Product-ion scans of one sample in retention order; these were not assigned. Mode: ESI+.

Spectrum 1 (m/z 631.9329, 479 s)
strong (>30%): 87.049 115.081 117.096 175.136 375.199 433.244 549.325 605.406 605.910 607.362

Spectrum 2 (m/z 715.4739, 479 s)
strong (>30%): 715.472
medium (5-30%): 117.097 678.440
weak (<5%): 115.080 131.076 175.136 306.282 447.293 711.451 711.943

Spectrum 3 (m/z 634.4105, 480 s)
strong (>30%): 634.411
weak (<5%): 99.086 103.045 117.096 175.138 375.202 433.241 491.287 549.320 605.409

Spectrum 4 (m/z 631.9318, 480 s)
strong (>30%): 99.085 103.044 117.096 175.136 375.201 433.242 549.331 605.404 605.910 607.371

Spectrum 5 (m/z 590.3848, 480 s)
strong (>30%): 554.373 590.384
medium (5-30%): 117.096 131.075 554.875 555.379
weak (<5%): 175.138 331.208 389.252 555.879

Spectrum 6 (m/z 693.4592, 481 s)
strong (>30%): 693.459
medium (5-30%): 117.094 131.076 175.139 656.425 689.929 690.433 691.457
weak (<5%): 389.251 667.423

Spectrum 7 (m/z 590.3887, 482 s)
strong (>30%): 554.373 590.383
medium (5-30%): 131.075 175.138 554.873 555.377
weak (<5%): 313.203 533.020 555.880 563.388

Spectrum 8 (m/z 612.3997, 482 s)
strong (>30%): 612.397
weak (<5%): 115.081 117.095 175.139 279.235 371.243 389.212 505.299 583.393 583.891

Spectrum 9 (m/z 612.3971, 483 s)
strong (>30%): 612.397
weak (<5%): 117.096 175.137 331.176 447.250 505.303 563.338 583.395 583.899 584.397

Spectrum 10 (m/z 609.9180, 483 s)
strong (>30%): 117.096 175.136 233.177 313.200 389.224 447.257 505.304 583.396 583.891 607.056

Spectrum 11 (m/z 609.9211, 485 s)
strong (>30%): 117.096 157.111 175.136 313.201 389.220 389.252 563.338 583.393 583.890 606.408

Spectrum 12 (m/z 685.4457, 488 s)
strong (>30%): 685.446
medium (5-30%): 117.096
weak (<5%): 103.045 157.108 175.139 233.180 361.187 389.252 419.227 651.390

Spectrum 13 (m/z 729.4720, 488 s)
strong (>30%): 729.471
medium (5-30%): 117.096 175.138
weak (<5%): 87.049 103.044 157.108 186.128 233.179 389.257 623.360

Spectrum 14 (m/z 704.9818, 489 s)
strong (>30%): 117.097 157.109 175.138 186.128 233.177 447.295 521.298 579.337 695.416 701.467

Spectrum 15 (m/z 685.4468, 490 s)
strong (>30%): 685.445
medium (5-30%): 117.096
weak (<5%): 103.045 175.137 313.202 361.189 389.252 477.267 593.350 651.397

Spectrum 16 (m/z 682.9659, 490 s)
strong (>30%): 103.045 117.096 157.110 175.137 233.178 361.186 389.255 419.229 477.268 535.309

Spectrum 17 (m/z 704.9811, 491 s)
strong (>30%): 117.096 175.137 233.182 701.468 701.976
medium (5-30%): 103.045 157.127 331.210 463.253 678.459

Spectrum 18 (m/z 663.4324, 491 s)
strong (>30%): 663.431
weak (<5%): 117.096 175.137 233.178 389.253 433.239 491.284 607.368 634.433 661.465

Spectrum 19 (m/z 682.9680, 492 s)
strong (>30%): 103.044 117.096 175.137 389.251 419.228 477.270 535.312 593.349 651.396 679.460

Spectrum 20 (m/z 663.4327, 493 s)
strong (>30%): 663.432
weak (<5%): 103.044 117.096 175.137 233.177 375.202 389.253 433.241 491.283 607.363

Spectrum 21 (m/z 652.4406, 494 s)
strong (>30%): 103.044 117.097 175.138 389.249 433.241 491.286 549.328 607.370 608.380 649.944

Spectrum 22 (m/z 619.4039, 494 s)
strong (>30%): 583.392 619.405
medium (5-30%): 115.081 117.095 131.073 175.137 337.238 389.258 583.892 584.397

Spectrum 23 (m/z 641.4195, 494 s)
strong (>30%): 641.420
medium (5-30%): 117.096
weak (<5%): 157.126 175.138 447.259 505.300 563.351 612.411 612.917 613.422

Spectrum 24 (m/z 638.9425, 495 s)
strong (>30%): 117.096 175.137 233.179 389.219 389.253 563.335 612.414 612.916
medium (5-30%): 157.109 581.718

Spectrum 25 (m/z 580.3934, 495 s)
strong (>30%): 89.066 117.096 133.091 157.126 175.139 313.200 331.214 389.256 447.291 505.332

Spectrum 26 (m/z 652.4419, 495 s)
strong (>30%): 103.044 117.096 433.237 491.286 607.371 649.408 649.916 650.074 650.415 650.739

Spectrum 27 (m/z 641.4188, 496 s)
strong (>30%): 641.419
weak (<5%): 117.095 175.137 389.218 447.253 505.304 563.349 612.415 612.916 621.383

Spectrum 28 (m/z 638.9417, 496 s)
strong (>30%): 117.095 175.137 233.181 389.219 389.249 447.258 505.297 612.416 612.917 635.427

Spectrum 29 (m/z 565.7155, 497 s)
strong (>30%): 117.096 175.138 313.203 389.254 437.241 447.296 491.809 495.283 553.322 563.386

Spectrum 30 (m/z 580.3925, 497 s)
strong (>30%): 115.080 117.096 131.076 133.089 313.199 331.214 389.255 447.291 505.335 577.352

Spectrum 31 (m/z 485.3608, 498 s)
strong (>30%): 485.362
medium (5-30%): 483.387

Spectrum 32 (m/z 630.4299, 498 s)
strong (>30%): 115.081 117.060 117.096 175.138 389.223 447.255 505.300 563.345 621.378 627.397

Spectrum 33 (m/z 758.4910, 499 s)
strong (>30%): 758.492
medium (5-30%): 117.096 175.137
weak (<5%): 157.109 158.080 186.129 233.179 389.254 447.295 739.444

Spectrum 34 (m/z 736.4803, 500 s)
strong (>30%): 736.479
medium (5-30%): 117.096
weak (<5%): 103.045 157.109 175.138 186.128 233.178 447.294 637.377 695.421

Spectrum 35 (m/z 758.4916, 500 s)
strong (>30%): 758.492
medium (5-30%): 117.096 175.137
weak (<5%): 103.044 186.128 233.177 389.252 623.364 681.404 739.449

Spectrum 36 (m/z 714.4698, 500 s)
strong (>30%): 714.466
weak (<5%): 103.044 117.096 175.137 186.128 233.176 389.251 419.228 447.297 709.430

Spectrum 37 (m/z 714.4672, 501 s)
strong (>30%): 714.466
medium (5-30%): 117.096
weak (<5%): 175.137 186.128 233.178 389.251 477.266 535.310 651.399 709.436

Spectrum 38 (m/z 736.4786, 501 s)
strong (>30%): 736.479
medium (5-30%): 117.095 175.139
weak (<5%): 186.129 233.179 331.210 389.252 447.292 637.376 695.418

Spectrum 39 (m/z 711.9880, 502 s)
strong (>30%): 117.096 157.107 175.138 233.180 389.257 419.229 447.297 477.269 651.392 709.435

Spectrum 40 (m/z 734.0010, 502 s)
strong (>30%): 117.096 175.137 233.177 637.375 730.491 730.993
medium (5-30%): 103.044 157.128 389.253 729.986

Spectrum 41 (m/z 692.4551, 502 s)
strong (>30%): 692.453
weak (<5%): 103.045 117.095 175.138 389.253 433.243 447.295 491.281 663.447 665.408

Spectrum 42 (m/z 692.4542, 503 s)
strong (>30%): 692.452
medium (5-30%): 117.096
weak (<5%): 103.044 175.138 186.130 233.179 375.199 433.244 549.322 607.367

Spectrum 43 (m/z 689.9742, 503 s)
strong (>30%): 117.096 175.137 233.177 389.252 433.241 447.295 491.286 665.406 686.449
medium (5-30%): 115.081

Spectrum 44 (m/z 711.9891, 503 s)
strong (>30%): 117.096 175.139 233.176 389.253 477.269 708.476 708.791 708.984 709.127 709.447

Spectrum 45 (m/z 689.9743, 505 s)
strong (>30%): 117.096 175.138 233.180 375.204 389.257 433.244 447.290 491.288 549.325 686.468

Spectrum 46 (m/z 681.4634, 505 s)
strong (>30%): 103.044 117.095 175.138 665.412 678.424 679.440 679.777
medium (5-30%): 233.178 491.286 678.943

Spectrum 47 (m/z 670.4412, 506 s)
strong (>30%): 670.441
medium (5-30%): 117.096
weak (<5%): 117.060 175.136 233.176 389.216 447.260 563.342 621.381 641.436

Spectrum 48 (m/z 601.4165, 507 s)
strong (>30%): 117.096 133.089 175.137 233.178 389.254 447.294 505.340 539.301 563.377 597.347

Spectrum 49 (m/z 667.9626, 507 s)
strong (>30%): 117.059 117.096 175.137 233.180 641.438 641.939 664.764 665.099 665.431 665.764

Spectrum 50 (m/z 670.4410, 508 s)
strong (>30%): 670.440
medium (5-30%): 117.096
weak (<5%): 117.060 175.137 233.178 389.213 447.260 447.293 505.299 641.443

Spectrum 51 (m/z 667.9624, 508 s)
strong (>30%): 117.096 175.137 641.436 664.766 665.101 665.433 665.771
medium (5-30%): 447.258 447.294 641.936

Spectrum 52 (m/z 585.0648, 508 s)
strong (>30%): 117.097 133.091 331.208 389.251 437.238 447.299 495.282 505.337 553.319 563.378

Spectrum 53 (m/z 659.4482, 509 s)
strong (>30%): 117.096 133.092 157.126 175.137 233.178 389.215 389.257 447.260 505.298 621.385

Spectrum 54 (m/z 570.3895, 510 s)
strong (>30%): 117.096 133.090 175.135 313.202 389.253 393.212 411.248 447.294 505.333 567.341

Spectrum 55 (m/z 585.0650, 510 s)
strong (>30%): 89.065 117.096 175.139 389.254 437.239 447.293 491.302 495.278 549.348 553.320

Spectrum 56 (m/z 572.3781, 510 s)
strong (>30%): 572.375
medium (5-30%): 117.096 331.212 389.254 440.267 447.293 448.299 505.336 509.295 567.340

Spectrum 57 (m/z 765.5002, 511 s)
strong (>30%): 765.500
medium (5-30%): 117.095
weak (<5%): 175.137 186.128 233.179 389.253 447.292 463.253 579.336 637.376

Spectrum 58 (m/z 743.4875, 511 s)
strong (>30%): 743.486
medium (5-30%): 117.095 175.137
weak (<5%): 99.085 233.178 313.203 389.251 447.292 477.265 535.312

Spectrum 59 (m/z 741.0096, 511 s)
strong (>30%): 117.096 157.125 175.138 186.128 233.178 389.251 419.226 447.293 737.485
medium (5-30%): 157.111

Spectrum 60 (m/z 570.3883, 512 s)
strong (>30%): 117.095 133.092 175.138 313.199 331.209 371.240 389.249 447.294 505.340 567.344

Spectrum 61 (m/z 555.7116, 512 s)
strong (>30%): 223.067 225.047 285.012 299.063 355.072
medium (5-30%): 117.096 224.069 356.068 389.249 447.291

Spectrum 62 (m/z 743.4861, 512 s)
strong (>30%): 743.486
medium (5-30%): 117.096
weak (<5%): 103.044 157.107 175.137 233.178 389.253 419.227 447.294 593.352

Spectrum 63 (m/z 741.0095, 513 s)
strong (>30%): 103.045 117.096 157.128 175.137 233.178 389.252 593.353 651.393 709.437 737.493

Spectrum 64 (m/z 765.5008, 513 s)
strong (>30%): 765.500
medium (5-30%): 117.096 175.137
weak (<5%): 157.127 186.129 313.202 389.253 447.291 695.415 753.464

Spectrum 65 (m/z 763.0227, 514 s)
strong (>30%): 117.096 175.138 759.013 759.516 760.012
medium (5-30%): 186.128 233.176 389.255 447.294 579.333

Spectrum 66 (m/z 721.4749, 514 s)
strong (>30%): 721.474
medium (5-30%): 117.097
weak (<5%): 175.137 375.201 389.251 433.242 447.294 491.285 505.336 665.409

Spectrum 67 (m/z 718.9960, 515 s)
strong (>30%): 103.043 117.096 157.126 175.137 233.179 313.201 389.253 433.243 447.296 607.366

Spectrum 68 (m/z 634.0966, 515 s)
strong (>30%): 117.096 133.091 175.138 177.116 313.203 389.251 447.295 505.334 563.376 621.418

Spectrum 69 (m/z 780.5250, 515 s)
strong (>30%): 780.524
medium (5-30%): 117.096 175.138
weak (<5%): 151.089 157.109 157.127 186.129 447.295 667.429 778.869

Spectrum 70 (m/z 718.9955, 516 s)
strong (>30%): 103.045 117.096 157.128 175.137 233.178 389.253 433.246 447.295 607.368 715.484

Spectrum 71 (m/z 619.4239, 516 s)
strong (>30%): 117.097 133.090 175.138 233.178 389.254 447.297 481.263 505.337 539.302 597.345

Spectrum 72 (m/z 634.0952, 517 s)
strong (>30%): 117.095 133.092 157.127 175.137 233.180 331.214 389.254 447.296 505.334 563.378

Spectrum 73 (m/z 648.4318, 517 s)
strong (>30%): 612.419 648.426
medium (5-30%): 117.096 157.127 447.294 505.332 612.918 613.412 645.087 645.418

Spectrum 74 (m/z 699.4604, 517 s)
strong (>30%): 699.461
medium (5-30%): 117.097
weak (<5%): 117.060 133.091 175.138 186.128 389.251 447.263 505.306 670.465

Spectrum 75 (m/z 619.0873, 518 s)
strong (>30%): 117.095 133.091 175.137 313.201 389.252 447.295 481.270 505.338 563.374 597.346

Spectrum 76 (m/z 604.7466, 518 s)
strong (>30%): 117.096 133.091 157.127 175.139 331.211 389.256 447.296 505.336 553.325 563.385

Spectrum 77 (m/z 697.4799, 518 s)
strong (>30%): 117.096 175.137 233.178 389.253 447.290 505.313 621.384 670.457 670.960 679.426

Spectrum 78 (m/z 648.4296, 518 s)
strong (>30%): 648.427
medium (5-30%): 115.080 117.096 389.251 612.418 612.919 613.421 645.085 645.414 645.744

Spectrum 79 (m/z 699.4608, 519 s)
strong (>30%): 699.460
weak (<5%): 117.060 117.096 175.138 389.251 447.259 447.292 505.302 505.329 670.457

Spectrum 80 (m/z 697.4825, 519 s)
strong (>30%): 117.096 175.138 233.179 389.218 389.253 447.293 505.300 563.345 670.461 679.429

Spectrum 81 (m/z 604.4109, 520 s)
strong (>30%): 117.097 175.136 313.200 331.212 389.253 437.239 447.294 495.278 505.335 563.371

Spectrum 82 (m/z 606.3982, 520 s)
strong (>30%): 606.397
medium (5-30%): 117.096 133.091 175.138 331.213 389.253 447.296 462.279 491.304 505.338

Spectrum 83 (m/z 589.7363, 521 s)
strong (>30%): 117.097 175.139 313.203 331.214 371.242 389.254 393.211 447.292 505.339 567.335

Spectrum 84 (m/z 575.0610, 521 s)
strong (>30%): 117.096 175.136 313.203 331.209 349.188 389.252 447.294 505.329 523.312 563.376

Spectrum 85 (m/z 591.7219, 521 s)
strong (>30%): 591.721
medium (5-30%): 117.096 175.137 389.253 393.211 447.296 451.250 505.332 563.374 567.336

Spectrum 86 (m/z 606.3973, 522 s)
strong (>30%): 606.397
medium (5-30%): 117.096 133.091 175.136 331.213 389.252 447.297 505.336 603.406 604.367

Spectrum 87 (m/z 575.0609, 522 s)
strong (>30%): 117.097 175.136 233.178 331.209 349.185 371.244 389.251 447.294 505.336 563.374

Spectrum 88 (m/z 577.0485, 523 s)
strong (>30%): 577.045
medium (5-30%): 117.096 133.091 175.137 331.210 349.187 389.249 447.295 505.328 563.377

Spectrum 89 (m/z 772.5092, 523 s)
strong (>30%): 772.508
medium (5-30%): 117.095
weak (<5%): 175.137 186.128 233.179 389.252 419.228 447.295 651.391 767.474

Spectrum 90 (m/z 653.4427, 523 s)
strong (>30%): 89.065 115.080 117.096 133.090 157.127 175.137 177.115 595.734 650.090 650.416

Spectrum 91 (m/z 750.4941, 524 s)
strong (>30%): 750.495
medium (5-30%): 117.096 747.485 747.822 748.158
weak (<5%): 175.137 389.255 433.241 447.295 748.490

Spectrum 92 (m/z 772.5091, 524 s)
strong (>30%): 772.508
medium (5-30%): 117.096 175.137
weak (<5%): 233.178 389.256 447.293 505.340 651.392 709.434 767.473

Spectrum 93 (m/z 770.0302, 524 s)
strong (>30%): 117.096 175.138 233.178 389.252 447.297 477.271 505.335 709.432 766.517 767.476

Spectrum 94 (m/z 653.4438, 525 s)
strong (>30%): 117.096 133.092 157.127 175.136 233.179 389.251 447.292 505.338 563.373 583.332

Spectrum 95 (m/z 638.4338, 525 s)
strong (>30%): 115.082 117.095 133.091 144.082 175.137 177.118 389.252 447.293 505.337 635.405

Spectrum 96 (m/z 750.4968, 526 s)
strong (>30%): 750.496
medium (5-30%): 117.096 747.487 747.822 748.156
weak (<5%): 175.136 389.253 447.293 607.369 748.486

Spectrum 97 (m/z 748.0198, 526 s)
strong (>30%): 117.096 157.128 175.136 233.179 389.252 447.297 744.850 745.188 745.523 745.849

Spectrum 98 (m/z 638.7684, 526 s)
strong (>30%): 117.096 133.091 175.138 233.178 313.203 389.253 447.296 505.334 597.345
medium (5-30%): 331.215

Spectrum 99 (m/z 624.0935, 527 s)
strong (>30%): 117.096 133.092 175.138 177.117 389.255 447.293 505.336 563.381 621.415 622.031

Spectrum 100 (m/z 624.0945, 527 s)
strong (>30%): 89.065 117.096 133.090 175.138 177.117 389.253 447.295 505.337 621.416 622.029

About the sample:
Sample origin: Mus musculus
Mass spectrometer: impact
Preparation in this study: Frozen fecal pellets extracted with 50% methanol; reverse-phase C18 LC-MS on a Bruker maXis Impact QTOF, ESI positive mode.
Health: healthy
Infection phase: post
Extract: 50% methanol
Treatment: uninfected control
Material: feces
Time: day 14 post-infection
Latitude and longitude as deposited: 32.84 N, 117.26 W
Method: LC-MS C18 positive ESI, maXis Impact
Tags: Chagas, fecal, Trypanosoma cruzi
